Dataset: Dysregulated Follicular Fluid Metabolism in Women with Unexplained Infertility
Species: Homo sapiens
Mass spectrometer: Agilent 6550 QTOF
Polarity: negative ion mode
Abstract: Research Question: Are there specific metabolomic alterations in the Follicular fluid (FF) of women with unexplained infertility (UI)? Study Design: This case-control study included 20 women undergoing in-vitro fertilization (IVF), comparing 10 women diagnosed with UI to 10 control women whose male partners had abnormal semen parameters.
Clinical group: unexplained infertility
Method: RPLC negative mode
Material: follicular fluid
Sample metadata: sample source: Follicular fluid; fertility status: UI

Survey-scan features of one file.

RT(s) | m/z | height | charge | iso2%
1066 | 209.8289 | 6.5e2 | - | -
1066 | 356.9120 | 5.8e2 | - | -
1066 | 126.9989 | 4.8e2 | - | -
1066 | 286.8673 | 4.7e2 | - | -
1066 | 120.9330 | 4.3e2 | - | -
1066 | 128.9930 | 3.5e2 | - | -
1066 | 175.8361 | 2.7e2 | - | -
1068 | 278.8777 | 6.1e2 | - | -
1068 | 181.8934 | 5.3e2 | - | -
1068 | 178.8961 | 4.2e2 | - | -
1068 | 210.8389 | 4.1e2 | - | -
1069 | 198.9486 | 1.4e3 | - | -
1069 | 284.9917 | 3.5e2 | - | -
1070 | 279.2272 | 7.2e2 | - | -
1070 | 256.8162 | 7.0e2 | - | -
1070 | 260.9240 | 6.3e2 | - | -
1072 | 223.8354 | 1.9e3 | - | -
1072 | 272.8997 | 1.2e3 | - | -
1072 | 118.8947 | 3.2e2 | - | -
1073 | 214.8497 | 4.6e2 | - | -
1075 | 192.8841 | 8.4e2 | - | -
1075 | 171.0126 | 3.3e2 | - | -
1076 | 186.8682 | 1.0e3 | - | -
1076 | 252.9897 | 4.0e2 | - | -
1077 | 220.9800 | 6.0e2 | - | -
1077 | 196.9362 | 5.8e2 | - | -
1077 | 299.8200 | 3.8e2 | - | -
1077 | 256.2304 | 3.5e2 | - | -
1078 | 143.8642 | 8.1e2 | - | -
1078 | 332.9088 | 7.3e2 | - | -
1078 | 235.9281 | 5.7e2 | - | -
1078 | 206.8614 | 4.2e2 | - | -
1078 | 186.9930 | 3.8e2 | - | -
1080 | 266.7951 | 7.0e2 | - | -
1080 | 270.7912 | 4.8e2 | - | -
1080 | 372.9241 | 3.6e2 | - | -
1081 | 331.9137 | 8.4e2 | - | -
1081 | 228.8411 | 7.0e2 | - | -
1081 | 159.8418 | 6.5e2 | - | -
1081 | 216.9134 | 6.2e2 | - | -
